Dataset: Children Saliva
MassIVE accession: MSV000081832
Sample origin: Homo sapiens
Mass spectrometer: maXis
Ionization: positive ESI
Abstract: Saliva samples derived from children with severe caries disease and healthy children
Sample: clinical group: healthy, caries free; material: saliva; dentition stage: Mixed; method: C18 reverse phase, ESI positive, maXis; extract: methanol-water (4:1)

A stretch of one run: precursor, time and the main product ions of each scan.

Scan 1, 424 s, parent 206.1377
strong (>30%): 206.1365
medium (5-30%): 115.9611 121.0383 123.1121 188.1318 190.1322

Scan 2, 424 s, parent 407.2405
strong (>30%): 184.0701 264.2633 407.2445
medium (5-30%): 143.1445 179.0742 239.0217 285.9585 368.2177 387.3917 400.8380

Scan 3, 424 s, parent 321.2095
strong (>30%): 120.9954 135.0098
medium (5-30%): 102.9867 123.0007 137.0081 153.0211 237.1468 278.2416 289.1777 303.2688

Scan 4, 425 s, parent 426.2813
strong (>30%): 426.2790
medium (5-30%): 114.0908 123.0825 133.0473 211.1305 240.0865 241.1551 258.0856 384.2478 424.4492

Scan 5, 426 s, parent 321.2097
strong (>30%): 102.9846 120.9966 135.0098 153.0219
medium (5-30%): 85.1009 150.9449 167.1834 239.0605 254.0849 268.2348

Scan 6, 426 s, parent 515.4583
strong (>30%): 515.4573
medium (5-30%): 100.0397 123.1200 166.0854 329.1057 376.3212 442.3581 443.3677 444.3836 474.2338

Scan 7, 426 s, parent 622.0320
strong (>30%): 622.0242
medium (5-30%): 107.9689 245.9369 336.3000 343.1882 378.9624 484.2189 540.0070 558.0127 619.3574

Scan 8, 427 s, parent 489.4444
strong (>30%): 416.3553 487.3100 489.4422
medium (5-30%): 78.9842 82.0256 123.1159 245.1410 350.3131 351.3040 417.3528

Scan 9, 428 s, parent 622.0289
strong (>30%): 622.0333
medium (5-30%): 208.9683 247.9281 295.1974 369.2037 387.6655 402.2024 481.3155 540.0218 620.4127

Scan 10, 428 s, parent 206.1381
strong (>30%): 206.1399
medium (5-30%): 76.0748 95.0833 125.9907 165.1123
weak (<5%): 188.0916

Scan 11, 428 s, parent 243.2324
strong (>30%): 243.2289
medium (5-30%): 85.0986 91.0372 161.0380 162.9064 171.1332 172.1013 187.1666 226.1799

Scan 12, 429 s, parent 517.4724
strong (>30%): 515.4590 517.4704
medium (5-30%): 123.1168 442.3693 444.3797 445.3880 515.3245 515.4084
weak (<5%): 139.0722 298.0190

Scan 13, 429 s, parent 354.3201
strong (>30%): 331.3031 332.3040 354.3181
medium (5-30%): 113.0789 146.1246 168.8750 227.0192 313.2863 314.2952 341.1682

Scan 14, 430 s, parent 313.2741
strong (>30%): 313.2777
medium (5-30%): 111.0801 125.1287 155.1335 157.1159 185.1017 187.1705 193.1267 233.1537 280.2617

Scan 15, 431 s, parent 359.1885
strong (>30%): 79.0237 79.0329 173.1313 213.1640 228.1333 265.2582 293.9857 339.3069 340.2994 341.2124

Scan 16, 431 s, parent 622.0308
strong (>30%): 622.0359
medium (5-30%): 145.0927 245.9389 269.9982 293.2186 353.2689 372.9762 411.9717 517.4650 539.1310

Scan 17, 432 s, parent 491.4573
strong (>30%): 491.4567
medium (5-30%): 123.1181 140.1091 304.2556 352.3201 409.1554 418.3623 430.2128 489.3096 489.4532

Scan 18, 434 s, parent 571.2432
strong (>30%): 304.0096 331.0181 472.1984 499.2113
medium (5-30%): 168.0769 177.0459 187.1524 258.0020 369.2483 500.2034

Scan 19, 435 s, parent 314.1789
strong (>30%): 145.9912 314.1818
medium (5-30%): 102.0009 146.9934 209.0731 260.9684 265.2458 271.1437 297.2344 297.2847

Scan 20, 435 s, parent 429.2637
strong (>30%): 429.2639
medium (5-30%): 80.9479 95.0848 144.1062 249.0413 306.7121 372.8177 386.2275 390.2310 427.2536

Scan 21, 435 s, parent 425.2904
strong (>30%): 83.0856 423.2725 425.2899
medium (5-30%): 102.9969 154.0915 161.1339 222.1958 307.1803 329.1706 386.2378

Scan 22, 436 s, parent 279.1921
strong (>30%): 279.1900
medium (5-30%): 149.0761 165.1646 167.9187 221.2270 233.1309 239.1205 261.2509 263.2303 277.1984

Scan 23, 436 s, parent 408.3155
strong (>30%): 184.0750 264.2700 265.2697 408.3156
medium (5-30%): 99.0794 154.9830 263.2024 307.1951 367.2303 399.8508

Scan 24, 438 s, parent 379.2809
strong (>30%): 379.2764
medium (5-30%): 100.1120 105.0052 120.9950 237.2138 282.2775 307.1870 336.1816 361.1833 361.2376

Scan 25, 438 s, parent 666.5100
strong (>30%): 383.2270 385.2382 386.2357
medium (5-30%): 183.1725 304.2635 329.1728 330.1838 384.2299 385.2009 387.2491

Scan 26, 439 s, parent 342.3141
strong (>30%): 282.2798
medium (5-30%): 110.1030 128.1072 135.1178 137.0588 212.2048 260.9602 283.2832 307.2351 340.2866

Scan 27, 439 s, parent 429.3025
strong (>30%): 123.1171
medium (5-30%): 81.0723 109.1065 129.9946 174.9972 257.2170 307.1970 411.3273 413.3314 427.2635

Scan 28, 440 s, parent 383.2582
strong (>30%): 381.2612 381.3199 383.2619
medium (5-30%): 123.1146 193.1996 263.1940 279.2729 313.1595 327.1917 357.1177

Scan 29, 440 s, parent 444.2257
strong (>30%): 85.0983 140.1140 215.0757 250.0418 253.0933 268.1995 296.0952 304.2565 359.2425 406.1871

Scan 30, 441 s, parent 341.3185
strong (>30%): 173.0767 282.2852
medium (5-30%): 123.1113 137.0594 173.1237 283.2742 299.1460 311.2560 322.2150 339.3452

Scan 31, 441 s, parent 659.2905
strong (>30%): 659.2845
medium (5-30%): 639.3177
weak (<5%): 107.0863 163.0723 195.1346 338.0154 375.1920 526.9196 657.1103 657.5156

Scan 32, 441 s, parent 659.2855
strong (>30%): 659.2853
medium (5-30%): 283.1693 321.2451 384.8386 392.1888 562.3726 640.2991
weak (<5%): 311.2920 493.1955 583.2601

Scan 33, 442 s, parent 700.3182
strong (>30%): 659.2839
medium (5-30%): 165.0972 639.3380 660.2853 661.2884 661.3478 700.3091
weak (<5%): 226.0807 343.2646 345.2672

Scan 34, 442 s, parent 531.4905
strong (>30%): 531.4880
medium (5-30%): 123.1137 458.3975
weak (<5%): 110.0619 113.1337 181.1270 349.0113 362.8559 495.3850 529.4800

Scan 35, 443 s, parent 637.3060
strong (>30%): 581.2432 637.3094
medium (5-30%): 215.1038 337.0234 337.2473 393.0872 487.7308 583.2366 595.1334 628.4395

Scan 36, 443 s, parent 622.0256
strong (>30%): 622.0298
medium (5-30%): 133.0829 229.9276 272.9389 293.6899 321.2415 322.2507 331.9508 395.9728 583.1675

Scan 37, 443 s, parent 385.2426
strong (>30%): 173.0869 189.1717 229.1821 313.1882 331.1534 342.2733 345.2708 346.2791 369.2236 383.2570

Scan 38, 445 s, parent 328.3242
strong (>30%): 328.3193
medium (5-30%): 111.1205 145.1240 156.0262 209.1068 218.8488 256.2573 285.2847 310.2863 313.2798

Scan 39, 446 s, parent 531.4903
strong (>30%): 531.4835
medium (5-30%): 120.9963 123.1171 177.0883 207.0936 355.2858 458.3929 459.3961 499.3560 529.4867

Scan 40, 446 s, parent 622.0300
strong (>30%): 622.0309
medium (5-30%): 126.0824 170.1987 175.1430 241.9401 271.1404 283.1565 310.9947 539.9999 549.4368

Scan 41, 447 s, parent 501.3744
strong (>30%): 163.0707 469.3493
medium (5-30%): 164.0716 207.0974 301.1516 385.8361 393.2928 439.2378 469.3047 470.3538

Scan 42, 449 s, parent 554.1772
strong (>30%): 223.0630 355.0696 371.1019
medium (5-30%): 225.0451 281.0505 285.0094 297.0802 299.0613 372.1042 373.0992

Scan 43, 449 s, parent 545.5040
strong (>30%): 543.4854 545.5001
medium (5-30%): 123.1165 124.1217 209.1144 298.0577 389.3572 470.3966 472.4088 512.2607

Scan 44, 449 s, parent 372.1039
strong (>30%): 355.0670 356.0708
medium (5-30%): 250.9678 266.9989 268.9820 281.0468 285.0082 286.0089 299.0645 357.0587

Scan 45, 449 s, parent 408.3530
strong (>30%): 137.0076 184.0715 264.2636 279.2515
medium (5-30%): 184.0475 185.0797 272.2612 279.1881 369.2768 399.3501

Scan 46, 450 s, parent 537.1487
strong (>30%): 223.0628 281.0498 299.0605 355.0733 356.0671 371.1023 372.1023
medium (5-30%): 207.0338 267.0013 457.3591

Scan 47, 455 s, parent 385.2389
strong (>30%): 329.1781 385.2402
medium (5-30%): 219.1138 231.1790 267.2304 330.1774 345.2779 383.2232 383.2579 383.3100

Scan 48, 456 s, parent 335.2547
strong (>30%): 335.2510
medium (5-30%): 133.1053 194.1972 206.1339 232.2138 254.9904 291.1762 313.2115 317.2934 333.3147

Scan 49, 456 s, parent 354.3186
strong (>30%): 331.3025 354.3191
medium (5-30%): 97.1000 113.0775 114.0849 185.0242 224.1850 313.2927 332.3074 352.3061

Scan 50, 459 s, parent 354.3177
strong (>30%): 331.3024 354.3145
medium (5-30%): 93.0639 235.2446 310.2249 313.2947 330.1515 332.3046 333.2971 352.2933

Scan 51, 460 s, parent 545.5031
strong (>30%): 545.5029
medium (5-30%): 472.4086 543.4901
weak (<5%): 123.1147 164.0865 196.1311 265.1726 365.9551 473.4091 543.3429

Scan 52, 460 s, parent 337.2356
strong (>30%): 337.2347
medium (5-30%): 99.1222 169.0499 184.9843 303.9875 313.0055 318.1255 320.2828 333.8811 335.2846

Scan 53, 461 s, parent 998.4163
strong (>30%): 304.0060 331.0211 499.2097 500.2047 521.1898
medium (5-30%): 184.0708 260.0220 306.9924 497.3925 522.1876

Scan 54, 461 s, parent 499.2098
strong (>30%): 304.0107
medium (5-30%): 187.0153 227.0383 288.0155 305.0132 306.0117 313.0133 331.0181 472.2017
weak (<5%): 260.0241

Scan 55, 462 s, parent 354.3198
strong (>30%): 331.3005 354.3182
medium (5-30%): 113.0758 125.1305 139.1489 249.1829 313.2885 319.2917 332.2964 350.3275

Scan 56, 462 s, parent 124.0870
strong (>30%): 124.0868
medium (5-30%): 123.0546 123.0900 123.1197 124.0334

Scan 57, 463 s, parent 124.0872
strong (>30%): 124.0853
medium (5-30%): 123.0906

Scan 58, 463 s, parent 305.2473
strong (>30%): 120.9962 121.1018 138.0527 152.9975 179.1024 206.1248 222.1046 245.2204 263.1801 305.2517

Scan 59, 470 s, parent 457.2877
strong (>30%): 401.2255 455.2829
medium (5-30%): 133.1197 199.1565 299.2519 329.1770 345.1601 346.3008 367.2388 438.2758

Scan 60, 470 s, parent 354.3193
strong (>30%): 331.3045 332.3051 354.3225
medium (5-30%): 100.0746 101.0430 127.0995 161.0979 249.1875 313.3001 352.3186

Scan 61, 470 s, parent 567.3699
strong (>30%): 277.1773 279.1872 327.1620 329.1736 567.3668
medium (5-30%): 228.1216 300.1376 328.1706 363.2531 541.2335

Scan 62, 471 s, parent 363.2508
strong (>30%): 363.2551
medium (5-30%): 99.0482 114.1357 138.9997 293.2162 335.2726 336.3322 343.2558 345.3158 361.2227

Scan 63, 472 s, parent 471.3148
strong (>30%): 471.3087
medium (5-30%): 385.2058 417.2140 469.2924
weak (<5%): 113.0385 219.9987 231.1010 307.1913 363.1616 370.2119

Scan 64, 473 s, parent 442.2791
strong (>30%): 442.2764
medium (5-30%): 121.0995 136.0782 151.0230 162.9076 163.1139 194.1538 380.8812 422.2654 423.3687

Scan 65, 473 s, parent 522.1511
strong (>30%): 187.0194 333.9540 335.9509 351.9648 353.9674
medium (5-30%): 226.0328 331.9637 352.9686 519.3676 520.1671

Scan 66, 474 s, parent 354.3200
strong (>30%): 313.2938 331.3013 332.3020 354.3197
medium (5-30%): 97.0432 141.0932 279.1674 291.3088 321.1306 335.2531

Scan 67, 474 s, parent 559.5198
strong (>30%): 559.5202
medium (5-30%): 123.1156 213.0934 260.0168 359.3218 420.3860 486.4295 521.2004 522.2092 557.5115

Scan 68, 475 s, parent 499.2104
strong (>30%): 304.0094
medium (5-30%): 187.0207 227.0378 288.0164 305.0106 306.0141 313.0100 331.0216 472.1989 499.2168

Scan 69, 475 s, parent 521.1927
strong (>30%): 521.1907
weak (<5%): 304.0046 306.9984 334.9963 446.4101 501.2103 519.2654 519.3172 519.3519 519.4796

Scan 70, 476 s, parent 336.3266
strong (>30%): 110.1020 111.1179 147.1130 151.1138 170.1458 190.1759 254.2459 319.2992 320.2936 336.3221

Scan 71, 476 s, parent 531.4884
strong (>30%): 458.4025 531.4867
medium (5-30%): 123.1155 459.4066 460.4063 529.3483 529.4009
weak (<5%): 249.0770 417.3902 517.4478

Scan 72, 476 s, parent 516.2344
strong (>30%): 195.1398 260.0191 304.0127 499.2089 500.2100
medium (5-30%): 196.1391 226.0385 306.0197 331.0107 472.2015

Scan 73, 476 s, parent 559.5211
strong (>30%): 559.5212
medium (5-30%): 193.0112 205.0649 264.2087 289.1804 304.0158 345.2035 379.2170 486.4316 499.2112

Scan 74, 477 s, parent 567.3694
strong (>30%): 277.1789 327.1590 567.3698
medium (5-30%): 193.0139 194.0229 278.1755 279.1963 379.2159 381.2237 565.3746

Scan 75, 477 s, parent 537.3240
strong (>30%): 537.3190
medium (5-30%): 350.0822 352.0781 493.3273 534.5403
weak (<5%): 109.0979 221.1677 299.0652 519.9838 535.5342

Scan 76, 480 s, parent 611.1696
strong (>30%): 223.0627 266.9973 285.0101 355.0695 371.1006 372.1061 373.0955
medium (5-30%): 207.0307 281.0496 429.0916

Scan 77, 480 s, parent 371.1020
strong (>30%): 355.0704 356.0687
medium (5-30%): 149.0464 250.9672 266.9977 267.9964 285.0122 357.0674 369.4271 371.0999

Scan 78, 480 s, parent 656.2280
strong (>30%): 221.0862 311.2964 355.0652 371.0872 371.1157 447.1046 573.4602 654.3400 654.5072 656.2220

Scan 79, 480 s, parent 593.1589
strong (>30%): 355.0731
medium (5-30%): 101.0729 224.1707 266.9971 356.0711 357.0758 372.1562 400.9846 489.0823 515.3956

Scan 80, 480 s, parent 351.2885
strong (>30%): 91.0577 95.0824 97.0630 171.1243 177.1631 184.0686 217.2014 235.2412 331.2901 349.2448

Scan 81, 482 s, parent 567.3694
strong (>30%): 80.9543 122.9889 163.0770 193.0112 214.0212 277.1799 279.1943 327.1599 546.3871 567.3615

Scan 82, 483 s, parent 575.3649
strong (>30%): 515.3254 537.3099 573.5349
medium (5-30%): 347.1415 403.2035 404.2030 459.2715 516.3303 517.3366 538.3104

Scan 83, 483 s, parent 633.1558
strong (>30%): 110.0714 212.0631 287.0083 356.0771 403.0499 543.3377 590.1061 629.5383 630.5584 631.3895

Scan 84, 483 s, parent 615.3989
strong (>30%): 101.0695 537.3126
medium (5-30%): 179.0982 228.0891 345.0393 365.2539 433.1099 499.2065 505.4405 513.2311

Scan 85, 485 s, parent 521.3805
strong (>30%): 521.3780
weak (<5%): 175.0721 197.1595 223.1311 281.1217 481.3624 518.3352 519.2986 519.3420 519.5313

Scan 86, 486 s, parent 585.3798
strong (>30%): 583.3645 585.3800
medium (5-30%): 313.1741 455.2396
weak (<5%): 101.0754 165.0539 546.3323 549.4169 583.2946

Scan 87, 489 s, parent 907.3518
strong (>30%): 907.3475
medium (5-30%): 271.0714 305.1931 459.3053 491.3219 501.3793 503.2873 876.3439 903.5855 904.4351

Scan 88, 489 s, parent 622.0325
strong (>30%): 622.0350
medium (5-30%): 267.9461 279.9040 307.1847 329.9556 331.9501 455.9990 563.5037 619.4980 620.4186

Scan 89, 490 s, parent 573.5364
strong (>30%): 573.5368
medium (5-30%): 123.1169 498.4253 500.4432 571.4073 571.5214
weak (<5%): 208.1495 330.1619 343.1996 501.4499

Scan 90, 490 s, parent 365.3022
strong (>30%): 365.3038
medium (5-30%): 111.1183 123.1189 149.1294 161.1289 165.1698 177.1475 325.2983 345.3549 363.2876

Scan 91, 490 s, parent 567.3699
strong (>30%): 277.1761 567.3707
medium (5-30%): 154.0461 183.1770 257.8392 310.3029 327.1583 329.1497 341.2747 369.2429

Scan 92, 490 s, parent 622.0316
strong (>30%): 622.0341
medium (5-30%): 121.0027 226.9151 228.1722 327.9647 331.9428 351.9489 540.0090 619.4613 619.5745

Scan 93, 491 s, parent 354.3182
strong (>30%): 313.2900 331.3017 354.3175
medium (5-30%): 99.0629 113.0778 147.0901 295.2767 314.2962 332.3061 336.3054

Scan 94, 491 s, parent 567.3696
strong (>30%): 277.1785 279.1941 413.2850 567.3741
medium (5-30%): 190.0970 239.0363 278.1796 327.1637 369.2580 565.5565

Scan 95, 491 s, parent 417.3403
strong (>30%): 93.0673 113.0945 146.0319 233.1234 247.1298 314.2242 383.3267 397.3075 398.3169 415.3140

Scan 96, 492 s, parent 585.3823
strong (>30%): 583.3665 585.3780
medium (5-30%): 155.0701 192.1135 387.0117 401.1969 402.2058 512.4383 564.8969 582.3589

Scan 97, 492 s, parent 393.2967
strong (>30%): 149.0233 393.2965
medium (5-30%): 113.1318 150.0278 167.0349
weak (<5%): 177.0856 279.1602

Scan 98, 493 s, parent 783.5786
strong (>30%): 393.2967 413.2682
medium (5-30%): 394.3023 395.3039 414.2715 417.2674 417.3702 495.2968 523.3726
weak (<5%): 312.3221

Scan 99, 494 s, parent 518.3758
strong (>30%): 361.1952 473.3192 518.3746
medium (5-30%): 249.0654 305.1259 362.1936 417.2537 418.2543 474.3219 499.2404

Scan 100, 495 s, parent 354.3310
strong (>30%): 354.3340
medium (5-30%): 90.0812 97.0459 118.0492 129.0723 175.1539 312.3237 313.3044 331.2999 332.3084
